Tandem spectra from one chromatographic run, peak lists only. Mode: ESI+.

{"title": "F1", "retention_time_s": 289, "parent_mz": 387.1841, "msms": [[93.0672,0.14],[94.0741,0.11],[105.0692,1.00],[106.0744,0.15],[127.0402,0.13],[144.0863,0.09],[207.1427,0.09],[267.1119,0.11],[277.0832,0.10],[387.1868,0.10]]}

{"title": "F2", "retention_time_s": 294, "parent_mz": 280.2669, "msms": [[97.0965,1.00],[109.0982,0.72],[180.0919,0.89],[190.0411,0.85],[209.1509,0.53],[265.0265,0.40],[278.2628,0.25]]}

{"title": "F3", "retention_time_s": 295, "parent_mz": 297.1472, "msms": [[125.0966,0.22],[135.0716,0.23],[152.0676,0.38],[219.2069,0.21],[220.0825,0.19],[237.0922,0.42],[277.2329,0.28],[279.1318,0.69],[280.2626,1.00],[297.1439,0.91]]}

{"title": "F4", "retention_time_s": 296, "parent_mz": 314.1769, "msms": [[151.0100,0.13],[183.0680,0.14],[197.1857,0.23],[250.2508,0.16],[274.1380,0.11],[280.2648,1.00],[297.1444,0.26],[298.1545,0.16],[298.2732,0.36],[299.1575,0.14]]}

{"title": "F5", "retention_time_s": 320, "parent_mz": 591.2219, "msms": [[137.0598,0.95],[138.0626,0.31],[189.0914,0.26],[203.1018,0.71],[205.0491,0.47],[247.0600,1.00],[248.0671,0.28],[275.1633,0.26],[327.1638,0.55],[343.0053,0.24]]}

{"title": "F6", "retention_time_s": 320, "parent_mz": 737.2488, "msms": [[177.0481,0.13],[178.0573,0.35],[179.0586,0.10],[205.0499,0.11],[296.8549,0.09],[327.1525,0.12],[353.1393,0.13],[409.1610,0.21],[543.1983,0.19],[737.2588,1.00]]}

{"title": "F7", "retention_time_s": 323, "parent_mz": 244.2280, "msms": [[82.0552,0.06],[97.0987,0.30],[149.0910,0.36],[158.0355,0.05],[167.1379,0.14],[167.9639,0.11],[185.1512,0.12],[191.1831,0.22],[227.1985,0.23],[244.2293,1.00]]}

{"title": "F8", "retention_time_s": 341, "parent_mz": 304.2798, "msms": [[91.0545,0.67],[125.0187,0.05],[136.1096,0.04],[200.0780,0.05],[212.2393,1.00],[213.2371,0.25],[237.0755,0.04],[246.0804,0.05],[252.2418,0.05]]}

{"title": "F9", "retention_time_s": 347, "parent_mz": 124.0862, "msms": [[123.0905,0.16],[124.0387,1.00],[124.0845,0.90]]}

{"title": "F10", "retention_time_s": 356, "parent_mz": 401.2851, "msms": [[84.0415,0.03],[177.0340,0.04],[229.9205,0.05],[263.0333,0.05],[296.2895,0.13],[297.2944,0.06],[300.0687,0.05],[399.1852,0.07],[399.3555,0.04],[401.2876,1.00]]}

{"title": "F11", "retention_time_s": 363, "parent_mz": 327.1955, "msms": [[84.9624,0.19],[91.0560,0.55],[92.0561,0.24],[95.0838,0.26],[111.0444,0.16],[169.0998,0.17],[171.0146,0.25],[310.3114,0.22],[311.2362,0.19],[327.1952,1.00]]}

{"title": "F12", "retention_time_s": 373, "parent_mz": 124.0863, "msms": [[121.9656,0.10],[124.0872,1.00]]}

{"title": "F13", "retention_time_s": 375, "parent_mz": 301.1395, "msms": [[249.2007,0.77],[263.0131,0.59],[265.2328,0.55],[283.2567,0.60],[285.2506,1.00],[297.0681,0.74],[297.1613,0.23],[299.1133,0.67]]}

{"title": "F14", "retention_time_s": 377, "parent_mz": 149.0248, "msms": [[148.0836,0.14],[149.0231,1.00],[149.0631,0.11]]}

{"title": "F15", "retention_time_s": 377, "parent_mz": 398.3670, "msms": [[89.0612,0.04],[123.1118,0.05],[167.1473,0.05],[297.3006,0.04],[309.2755,0.81],[310.2794,0.18],[398.3623,1.00]]}

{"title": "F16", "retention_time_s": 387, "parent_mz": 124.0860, "msms": [[123.0917,0.13],[124.0369,0.40],[124.0868,1.00]]}

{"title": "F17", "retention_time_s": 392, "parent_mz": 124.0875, "msms": [[123.0914,0.15],[123.1194,0.05],[124.0372,0.51],[124.0870,1.00]]}

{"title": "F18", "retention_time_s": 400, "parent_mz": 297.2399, "msms": [[97.0645,0.05],[147.1142,0.04],[171.1384,0.06],[224.9773,0.05],[257.1501,0.02],[257.2523,0.04],[281.2291,0.04],[282.1263,0.03],[295.2947,0.03],[297.2390,1.00]]}

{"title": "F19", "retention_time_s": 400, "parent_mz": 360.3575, "msms": [[91.0541,0.12],[163.0684,0.07],[205.0457,0.08],[268.2982,0.36],[269.2988,0.06],[271.1140,0.05],[277.8771,0.07],[314.2473,0.06],[358.3838,0.07],[360.3619,1.00]]}

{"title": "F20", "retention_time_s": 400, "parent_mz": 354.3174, "msms": [[177.1281,0.13],[219.1744,0.10],[247.2035,0.09],[313.2885,0.28],[329.2858,0.13],[331.2977,0.68],[332.2995,0.11],[333.2991,0.12],[349.3032,0.20],[354.3188,1.00]]}

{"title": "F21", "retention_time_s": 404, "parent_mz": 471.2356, "msms": [[153.0873,0.11],[168.0349,0.08],[173.0945,0.08],[174.0388,0.12],[183.0280,0.07],[185.0314,0.11],[253.1904,0.07],[302.1593,0.08],[341.2357,0.09],[471.2376,1.00]]}

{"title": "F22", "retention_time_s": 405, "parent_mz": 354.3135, "msms": [[95.0860,0.19],[99.0594,0.18],[101.0426,0.20],[275.2403,0.13],[295.2954,0.20],[311.0540,0.14],[331.3077,1.00],[332.3093,0.13],[349.3083,0.17],[354.3142,0.81]]}

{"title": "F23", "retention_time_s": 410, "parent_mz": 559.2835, "msms": [[205.0847,0.08],[231.0359,0.07],[265.1278,0.10],[325.2582,0.08],[352.7905,0.10],[385.2988,0.11],[391.2819,0.07],[440.3218,0.08],[543.2224,0.09],[559.2908,1.00]]}

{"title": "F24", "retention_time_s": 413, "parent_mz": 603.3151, "msms": [[113.0689,0.05],[118.0835,0.04],[275.2004,0.07],[327.1955,0.05],[409.3495,0.04],[444.2155,0.05],[483.3660,0.15],[517.3604,0.05],[523.4213,0.06],[603.3146,1.00]]}

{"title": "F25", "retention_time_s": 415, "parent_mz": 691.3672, "msms": [[133.0831,0.02],[237.0764,0.02],[477.4053,0.02],[527.3912,0.03],[571.4099,0.12],[572.4228,0.07],[589.4313,0.03],[611.4749,0.02],[659.2837,0.02],[691.3657,1.00]]}

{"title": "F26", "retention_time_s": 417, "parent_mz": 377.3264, "msms": [[89.0570,0.46],[133.0839,0.32],[149.0194,0.32],[177.1123,0.27],[183.2080,0.64],[195.1187,0.77],[196.1242,1.00],[227.2447,0.29],[292.0215,0.35],[362.9201,0.38]]}

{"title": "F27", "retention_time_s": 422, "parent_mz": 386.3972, "msms": [[129.0608,0.12],[191.1018,0.11],[213.1671,0.13],[293.1738,0.10],[313.1988,0.12],[348.3676,0.11],[349.3116,0.08],[352.7315,0.12],[368.4010,0.10],[386.3935,1.00]]}

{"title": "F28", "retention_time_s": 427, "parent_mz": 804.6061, "msms": [[89.0570,0.12],[177.1141,0.13],[337.2711,0.17],[417.3237,0.10],[431.2060,0.12],[437.2155,0.11],[559.0233,0.11],[787.6317,0.24],[802.4925,0.12],[804.6077,1.00]]}

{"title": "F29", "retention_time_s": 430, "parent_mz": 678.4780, "msms": [[137.1282,0.04],[161.1286,0.03],[184.0678,0.04],[389.1542,0.03],[401.2265,0.03],[437.2389,0.03],[529.2746,0.02],[591.4149,0.03],[592.4139,0.03],[678.4841,1.00]]}

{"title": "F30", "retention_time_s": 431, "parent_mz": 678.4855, "msms": [[173.0700,0.05],[201.1336,0.04],[215.1813,0.05],[253.1873,0.05],[298.2871,0.05],[378.2556,0.04],[407.3904,0.05],[506.3691,0.05],[529.2977,0.05],[678.4843,1.00]]}

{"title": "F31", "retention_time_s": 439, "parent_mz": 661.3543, "msms": [[201.1327,0.03],[203.7628,0.03],[361.2656,0.07],[541.4156,0.08],[542.4144,0.04],[563.4157,0.03],[581.3948,0.04],[581.4780,0.03],[582.4693,0.04],[661.3521,1.00]]}

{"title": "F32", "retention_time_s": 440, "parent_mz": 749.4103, "msms": [[271.2071,0.04],[272.9993,0.04],[279.0911,0.04],[369.3004,0.05],[629.4628,0.18],[630.4623,0.13],[647.4667,0.05],[649.4772,0.08],[669.5276,0.04],[749.4062,1.00]]}

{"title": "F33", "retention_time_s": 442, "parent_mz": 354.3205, "msms": [[95.0183,0.10],[99.0576,0.06],[115.0790,0.05],[125.1296,0.10],[131.0442,0.05],[313.2783,0.10],[314.2939,0.06],[331.2975,0.88],[332.3012,0.20],[354.3153,1.00]]}

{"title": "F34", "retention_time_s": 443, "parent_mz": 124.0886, "msms": [[84.0405,0.05],[124.0879,1.00]]}

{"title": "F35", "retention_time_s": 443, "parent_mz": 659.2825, "msms": [[227.1802,0.09],[283.2145,0.08],[391.1624,0.11],[393.1074,0.10],[398.0587,0.08],[427.2874,0.08],[473.3604,0.08],[537.3979,0.08],[638.3003,0.07],[659.2867,1.00]]}

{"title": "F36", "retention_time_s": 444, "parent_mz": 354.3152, "msms": [[77.0044,0.08],[97.0480,0.09],[135.0809,0.13],[238.1041,0.09],[313.2925,0.11],[331.3019,0.61],[332.3050,0.22],[333.3045,0.10],[349.3185,0.09],[354.3185,1.00]]}

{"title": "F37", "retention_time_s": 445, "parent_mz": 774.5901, "msms": [[89.0565,0.04],[133.0878,0.06],[157.1210,0.04],[177.1044,0.08],[191.1736,0.04],[221.1444,0.09],[237.1284,0.04],[299.2857,0.04],[757.5501,0.10],[774.5857,1.00]]}

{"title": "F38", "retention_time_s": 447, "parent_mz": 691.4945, "msms": [[181.0857,0.01],[269.1314,0.01],[286.8927,0.01],[442.3423,0.01],[519.3275,0.01],[673.3779,0.01],[687.5275,0.01],[688.5505,0.02],[689.5616,0.01],[691.4882,1.00]]}

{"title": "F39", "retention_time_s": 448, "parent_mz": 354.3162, "msms": [[113.0758,0.13],[131.0909,0.10],[167.1218,0.11],[209.2171,0.10],[313.2938,0.33],[314.2968,0.11],[331.3004,0.87],[332.3073,0.19],[349.3132,0.15],[354.3178,1.00]]}

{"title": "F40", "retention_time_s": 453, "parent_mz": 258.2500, "msms": [[89.0611,0.16],[97.0693,0.42],[103.0748,0.50],[117.0922,0.31],[159.1357,0.18],[174.1543,0.21],[185.0962,0.18],[185.1539,0.19],[215.2000,0.18],[258.2498,1.00]]}

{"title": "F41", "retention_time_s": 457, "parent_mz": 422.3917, "msms": [[89.0653,0.05],[113.1282,0.04],[133.0842,0.05],[195.1197,0.19],[299.2862,0.08],[312.9251,0.05],[405.3585,1.00],[406.3589,0.29]]}

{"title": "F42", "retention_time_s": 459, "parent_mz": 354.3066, "msms": [[77.0051,0.08],[95.0174,0.05],[125.1336,0.05],[147.0841,0.05],[313.2927,0.17],[314.2952,0.12],[331.3011,1.00],[332.3035,0.31],[333.3009,0.07],[349.3079,0.09]]}

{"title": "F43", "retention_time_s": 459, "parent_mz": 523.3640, "msms": [[160.1235,0.18],[165.0492,0.22],[197.0770,0.16],[211.0962,0.37],[275.1838,0.17],[303.3115,0.20],[313.2897,0.21],[488.3701,0.16],[507.4224,0.19],[521.3420,1.00]]}

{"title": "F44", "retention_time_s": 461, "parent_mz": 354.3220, "msms": [[99.0618,0.07],[113.0784,0.10],[131.0862,0.14],[141.0547,0.07],[167.1266,0.08],[313.2983,0.10],[331.3025,1.00],[332.3065,0.32],[349.3092,0.14],[354.3190,0.86]]}

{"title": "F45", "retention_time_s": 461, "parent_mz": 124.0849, "msms": [[106.0748,0.05],[124.0853,1.00]]}

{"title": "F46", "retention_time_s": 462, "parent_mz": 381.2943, "msms": [[139.1496,0.20],[156.0947,0.14],[193.0660,0.18],[259.0918,0.11],[323.1496,0.09],[324.2141,0.10],[362.3315,0.13],[363.2993,0.09],[381.2921,1.00]]}

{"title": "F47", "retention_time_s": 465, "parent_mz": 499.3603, "msms": [[137.0967,0.06],[171.0170,0.05],[227.1240,0.06],[240.1329,0.06],[251.0898,0.05],[381.2728,0.11],[496.3745,0.07],[497.3051,0.05],[497.3675,0.17],[499.3605,1.00]]}

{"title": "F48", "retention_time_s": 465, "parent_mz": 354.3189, "msms": [[97.0440,0.10],[113.0772,0.11],[131.0883,0.17],[313.2899,0.27],[314.2894,0.13],[331.3057,1.00],[332.3111,0.08],[333.2966,0.11],[349.3073,0.16],[354.3150,0.75]]}

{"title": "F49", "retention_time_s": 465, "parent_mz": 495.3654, "msms": [[88.0417,0.10],[183.0989,0.09],[228.1276,0.10],[330.3045,0.10],[379.8699,0.08],[381.2760,0.48],[424.2942,0.13],[478.3756,0.11],[493.3599,0.09],[495.3600,1.00]]}

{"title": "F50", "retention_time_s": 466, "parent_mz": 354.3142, "msms": [[113.0772,0.12],[115.0554,0.05],[131.0943,0.07],[167.1221,0.04],[313.2919,0.29],[331.3013,1.00],[332.3019,0.26],[333.2995,0.06],[349.3072,0.08],[354.3169,0.82]]}

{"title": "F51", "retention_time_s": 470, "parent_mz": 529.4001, "msms": [[95.0844,0.13],[151.1111,0.13],[193.1630,0.11],[201.1607,0.11],[357.2458,0.09],[449.3564,0.10],[450.3436,0.10],[467.3506,0.16],[468.3545,0.10],[529.4072,1.00]]}

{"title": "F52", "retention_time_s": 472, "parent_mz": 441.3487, "msms": [[163.1508,0.11],[170.0705,0.05],[219.1736,0.07],[246.9207,0.08],[295.1128,0.08],[329.1151,0.05],[357.1202,0.05],[423.3527,0.05],[439.2332,0.09],[441.3523,1.00]]}

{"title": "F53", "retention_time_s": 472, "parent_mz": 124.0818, "msms": [[123.0942,0.07],[123.9682,0.04],[124.0349,0.12],[124.0879,1.00]]}

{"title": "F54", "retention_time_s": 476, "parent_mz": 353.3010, "msms": [[95.0144,0.04],[97.0465,0.05],[99.0605,0.03],[121.0641,0.04],[147.0825,0.06],[313.2834,0.14],[331.3024,0.74],[332.3051,0.14],[349.3130,0.09],[353.3018,1.00]]}

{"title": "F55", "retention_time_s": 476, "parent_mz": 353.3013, "msms": [[77.0034,0.03],[117.0718,0.03],[131.0887,0.02],[144.0799,0.02],[313.2894,0.06],[331.3010,0.30],[332.3030,0.07],[332.3476,0.02],[349.3136,0.03],[353.2990,1.00]]}

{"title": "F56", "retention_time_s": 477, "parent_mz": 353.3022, "msms": [[99.0616,0.03],[116.0649,0.02],[145.1056,0.02],[194.0987,0.02],[293.2606,0.03],[313.2938,0.10],[331.3017,0.27],[332.3037,0.06],[349.3092,0.04],[353.3028,1.00]]}

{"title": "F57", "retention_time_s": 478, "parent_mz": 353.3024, "msms": [[77.0024,0.02],[97.0428,0.02],[117.0736,0.02],[147.0815,0.03],[149.1036,0.02],[313.2858,0.05],[331.3015,0.34],[332.3035,0.06],[349.3123,0.04],[353.3019,1.00]]}

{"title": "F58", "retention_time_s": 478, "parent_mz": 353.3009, "msms": [[95.0155,0.13],[113.0825,0.06],[131.0934,0.13],[153.1630,0.06],[173.1350,0.06],[313.2987,0.30],[314.2970,0.08],[331.3065,1.00],[332.3033,0.15],[349.3220,0.07]]}

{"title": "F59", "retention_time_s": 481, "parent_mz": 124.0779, "msms": [[123.0939,0.08],[124.0369,0.16],[124.0870,1.00]]}

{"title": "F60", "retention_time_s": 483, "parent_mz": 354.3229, "msms": [[95.0155,0.17],[117.0727,0.09],[131.0921,0.10],[147.0803,0.12],[159.1163,0.08],[313.2913,0.29],[331.3034,1.00],[332.3011,0.12],[349.3131,0.13],[350.3119,0.08]]}

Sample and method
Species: Homo sapiens
Instrument: maXis
Preparation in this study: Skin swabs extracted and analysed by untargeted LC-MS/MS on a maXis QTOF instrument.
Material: skin swab
Clinical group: psoriasis
Dataset: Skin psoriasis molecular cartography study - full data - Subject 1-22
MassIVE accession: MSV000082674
